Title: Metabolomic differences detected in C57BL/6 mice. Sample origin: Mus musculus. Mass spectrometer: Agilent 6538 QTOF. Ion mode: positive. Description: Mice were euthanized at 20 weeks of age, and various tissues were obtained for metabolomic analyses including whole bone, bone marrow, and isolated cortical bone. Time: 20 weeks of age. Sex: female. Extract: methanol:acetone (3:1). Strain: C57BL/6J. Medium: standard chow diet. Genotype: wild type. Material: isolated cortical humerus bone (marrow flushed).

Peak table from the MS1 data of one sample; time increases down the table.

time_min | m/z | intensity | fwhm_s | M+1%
14.51 | 226.152 | 1.3e3 | 5 | -
14.53 | 296.882 | 1.1e3 | 26 | -
14.53 | 240.953 | 1.0e3 | 14 | -
14.55 | 288.918 | 1.6e3 | 15 | -
14.58 | 102.053 | 1.8e3 | 7 | -
14.58 | 148.906 | 1.7e3 | 80 | -
14.58 | 175.118 | 1.3e3 | 25 | -
14.58 | 1521.953 | 1.1e3 | 328 | -
14.62 | 152.115 | 2.4e3 | 10 | -
14.62 | 158.976 | 1.7e3 | 8 | -
14.62 | 146.077 | 1.2e3 | 16 | -
14.67 | 258.247 | 1.1e3 | 25 | -
14.69 | 134.887 | 2.0e3 | 14 | -
14.69 | 226.901 | 1.9e3 | 10 | -
14.71 | 111.940 | 1.8e3 | 56 | -
14.73 | 245.095 | 1.6e3 | 42 | -
14.73 | 215.119 | 1.6e3 | 14 | -
14.73 | 221.874 | 1.1e3 | 11 | -
14.73 | 425.210 | 1.1e3 | 72 | -
14.78 | 265.881 | 1.1e3 | 41 | -
14.80 | 285.276 | 1.9e3 | 8 | -
14.80 | 148.110 | 1.4e3 | 41 | -
14.83 | 116.973 | 1.6e3 | 11 | -
14.87 | 138.994 | 1.5e3 | 38 | -
14.87 | 110.067 | 1.3e3 | 27 | -
14.89 | 137.958 | 1.8e3 | 15 | -
14.89 | 134.093 | 1.8e3 | 26 | -
14.89 | 240.953 | 1.2e3 | 19 | -
14.89 | 305.148 | 1.1e3 | 7 | -
14.92 | 250.174 | 1.4e3 | 34 | -
14.94 | 267.113 | 1.3e3 | 27 | -
14.94 | 420.832 | 1.2e3 | 8 | -
14.94 | 238.863 | 1.2e3 | 11 | -
14.96 | 160.176 | 1.7e3 | 54 | -
14.98 | 102.053 | 2.2e3 | 22 | -
14.98 | 239.234 | 1.5e3 | 67 | -
14.98 | 297.164 | 1.2e3 | 33 | -
15.01 | 114.088 | 1.4e3 | 59 | -
15.01 | 236.851 | 1.4e3 | 26 | -
15.03 | 137.106 | 2.4e3 | 45 | -
15.05 | 124.959 | 3.4e3 | 15 | -
15.08 | 215.119 | 1.9e3 | 56 | -
15.08 | 328.860 | 1.3e3 | 25 | -
15.10 | 110.941 | 2.1e3 | 31 | -
15.10 | 134.891 | 1.4e3 | 14 | -
15.12 | 198.909 | 1.8e3 | 19 | -
15.12 | 128.069 | 1.1e3 | 23 | -
15.17 | 121.086 | 1.2e3 | 64 | -
15.17 | 116.102 | 1.1e3 | 19 | -
15.19 | 120.964 | 2.7e3 | 33 | -
15.19 | 256.902 | 1.5e3 | 7 | -
15.19 | 226.901 | 1.4e3 | 12 | -
15.19 | 243.936 | 1.3e3 | 23 | -
15.19 | 142.094 | 1.2e3 | 22 | -
15.19 | 324.886 | 1.1e3 | 91 | -
15.21 | 102.127 | 1.4e3 | 11 | -
15.23 | 220.880 | 1.5e3 | 19 | -
15.26 | 148.110 | 1.4e3 | 20 | -
15.26 | 128.948 | 1.2e3 | 38 | -
15.28 | 143.995 | 2.7e3 | 34 | -
15.30 | 161.981 | 1.3e3 | 15 | -
15.32 | 262.918 | 1.3e3 | 54 | -
15.32 | 177.955 | 1.1e3 | 18 | -
15.32 | 286.276 | 1.1e3 | 27 | -
15.32 | 369.345 | 1.1e3 | 18 | -
15.35 | 301.134 | 1.6e3 | 82 | -
15.37 | 141.957 | 2.2e3 | 12 | -
15.37 | 300.910 | 1.1e3 | 23 | -
15.39 | 108.957 | 3.3e3 | 121 | -
15.39 | 285.271 | 2.1e3 | 22 | -
15.39 | 425.210 | 1.1e3 | 29 | -
15.42 | 269.129 | 1.3e3 | 12 | -
15.42 | 133.004 | 1.0e3 | 27 | -
15.46 | 184.878 | 2.0e3 | 12 | -
15.46 | 138.994 | 1.6e3 | 20 | -
15.46 | 116.973 | 1.5e3 | 8 | -
15.51 | 217.097 | 4.5e3 | 29 | -
15.51 | 110.056 | 1.4e3 | 10 | -
15.53 | 105.068 | 1.0e3 | 16 | -
15.55 | 141.953 | 2.4e3 | 48 | -
15.55 | 102.053 | 2.3e3 | 27 | -
15.55 | 99.998 | 1.6e3 | 5 | -
15.55 | 204.884 | 1.4e3 | 14 | -
15.62 | 158.972 | 1.5e3 | 12 | -
15.62 | 111.940 | 1.1e3 | 10 | -
15.64 | 240.953 | 1.6e3 | 14 | -
15.67 | 102.951 | 1.5e3 | 67 | -
15.67 | 172.089 | 1.0e3 | 30 | -
15.69 | 245.095 | 1.8e3 | 44 | -
15.69 | 276.886 | 1.1e3 | 26 | -
15.69 | 109.099 | 1.1e3 | 23 | -
15.71 | 285.276 | 2.3e3 | 42 | -
15.71 | 120.078 | 1.2e3 | 27 | -
15.71 | 146.077 | 1.1e3 | 46 | -
15.71 | 297.158 | 1.1e3 | 7 | -
15.73 | 138.101 | 6.2e3 | 26 | -
15.73 | 305.154 | 1.5e3 | 50 | -
15.73 | 134.891 | 1.5e3 | 38 | -
15.76 | 141.957 | 2.0e3 | 41 | -
15.76 | 148.110 | 1.4e3 | 18 | -
15.76 | 183.971 | 1.1e3 | 48 | -
15.76 | 319.219 | 1.1e3 | 61 | -
15.78 | 258.247 | 1.0e3 | 157 | -
15.80 | 120.964 | 2.1e3 | 10 | -
15.80 | 143.991 | 1.8e3 | 11 | -
15.80 | 193.923 | 1.8e3 | 31 | -
15.82 | 114.951 | 1.9e3 | 14 | -
15.82 | 152.115 | 1.7e3 | 15 | -
15.82 | 162.123 | 1.7e3 | 20 | -
15.85 | 226.948 | 2.2e3 | 18 | -
15.87 | 166.128 | 1.1e3 | 30 | -
15.89 | 256.902 | 1.3e3 | 12 | -
15.89 | 291.187 | 1.1e3 | 76 | -
15.89 | 267.113 | 1.1e3 | 19 | -
15.92 | 111.940 | 1.7e3 | 46 | -
15.94 | 123.962 | 2.4e3 | 16 | -
15.94 | 296.882 | 1.0e3 | 10 | -
15.98 | 243.936 | 1.7e3 | 54 | -
16.01 | 301.140 | 1.5e3 | 12 | -
16.01 | 250.174 | 1.2e3 | 34 | -
16.03 | 214.136 | 1.8e3 | 12 | -
16.03 | 276.881 | 1.2e3 | 11 | -
16.05 | 126.965 | 1.5e3 | 8 | -
16.05 | 236.851 | 1.1e3 | 48 | -
16.07 | 220.932 | 2.0e3 | 27 | -
16.07 | 148.110 | 1.1e3 | 8 | -
16.10 | 134.891 | 2.0e3 | 10 | -
16.10 | 215.124 | 1.3e3 | 18 | -
16.12 | 147.028 | 2.8e3 | 11 | -
16.12 | 158.972 | 1.7e3 | 10 | -
16.12 | 193.923 | 1.5e3 | 15 | -
16.12 | 178.024 | 1.1e3 | 14 | -
16.14 | 218.915 | 1.6e3 | 20 | -
16.14 | 102.940 | 1.5e3 | 27 | -
16.14 | 139.104 | 1.2e3 | 19 | -
16.16 | 149.042 | 1.2e3 | 10 | -
16.16 | 176.986 | 1.0e3 | 11 | -
16.19 | 305.148 | 1.6e3 | 15 | -
16.19 | 215.119 | 1.5e3 | 44 | -
16.19 | 328.860 | 1.0e3 | 18 | -
16.21 | 217.103 | 4.0e3 | 41 | -
16.21 | 172.089 | 1.1e3 | 25 | -
16.21 | 105.008 | 1.0e3 | 8 | -
16.21 | 162.123 | 1.0e3 | 44 | -
16.23 | 294.896 | 1.8e3 | 138 | -
16.23 | 240.958 | 1.4e3 | 10 | -
16.23 | 110.056 | 1.2e3 | 31 | -
16.26 | 138.101 | 5.5e3 | 5 | -
16.26 | 120.964 | 3.3e3 | 18 | -
16.26 | 226.948 | 2.6e3 | 25 | -
16.28 | 141.953 | 2.8e3 | 14 | -
16.28 | 143.995 | 2.3e3 | 44 | -
16.32 | 134.887 | 1.6e3 | 11 | -
16.32 | 250.174 | 1.2e3 | 20 | -
16.35 | 319.219 | 1.1e3 | 57 | -
16.37 | 301.134 | 1.7e3 | 22 | -
16.41 | 138.994 | 1.7e3 | 52 | -
16.41 | 231.249 | 1.0e3 | 10 | -
16.44 | 239.234 | 1.4e3 | 33 | -
16.46 | 139.002 | 1.8e3 | 16 | -
16.48 | 141.957 | 2.3e3 | 8 | -
16.48 | 269.129 | 1.3e3 | 40 | -
16.48 | 214.136 | 1.2e3 | 16 | -
16.48 | 116.106 | 1.1e3 | 25 | -
16.51 | 218.915 | 1.3e3 | 33 | -
16.51 | 282.897 | 1.3e3 | 8 | -
16.53 | 231.905 | 1.9e3 | 173 | -
16.53 | 246.906 | 1.1e3 | 16 | -
16.55 | 141.953 | 2.4e3 | 8 | -
16.55 | 133.004 | 1.0e3 | 11 | -
16.57 | 138.097 | 4.5e3 | 11 | -
16.60 | 158.976 | 2.8e3 | 15 | -
16.60 | 112.046 | 1.1e3 | 4 | -
16.62 | 137.102 | 2.0e3 | 5 | -
16.62 | 166.128 | 1.2e3 | 15 | -
16.64 | 217.103 | 4.1e3 | 27 | -
16.64 | 149.042 | 1.4e3 | 12 | -
16.66 | 296.888 | 1.5e3 | 12 | -
16.66 | 414.266 | 1.2e3 | 16 | -
16.71 | 141.957 | 2.7e3 | 7 | -
16.71 | 134.891 | 1.8e3 | 31 | -
16.71 | 276.886 | 1.3e3 | 31 | -
16.71 | 265.881 | 1.1e3 | 15 | -
16.73 | 136.110 | 3.2e3 | 35 | -
16.73 | 137.106 | 1.9e3 | 14 | -
16.76 | 120.078 | 1.2e3 | 35 | -
16.76 | 134.093 | 1.1e3 | 41 | -
16.78 | 425.210 | 1.5e3 | 35 | -
16.78 | 256.902 | 1.3e3 | 16 | -
16.80 | 324.886 | 1.1e3 | 26 | -
16.80 | 176.926 | 1.0e3 | 5 | -
16.80 | 144.990 | 1.0e3 | 15 | -
16.82 | 114.951 | 2.5e3 | 34 | -
16.82 | 204.884 | 1.5e3 | 37 | -
16.85 | 285.271 | 2.4e3 | 30 | -
16.87 | 183.976 | 1.1e3 | 11 | -
16.89 | 318.871 | 1.1e3 | 16 | -
16.91 | 123.962 | 2.9e3 | 11 | -
16.91 | 116.928 | 2.5e3 | 10 | -
16.91 | 102.951 | 2.0e3 | 15 | -
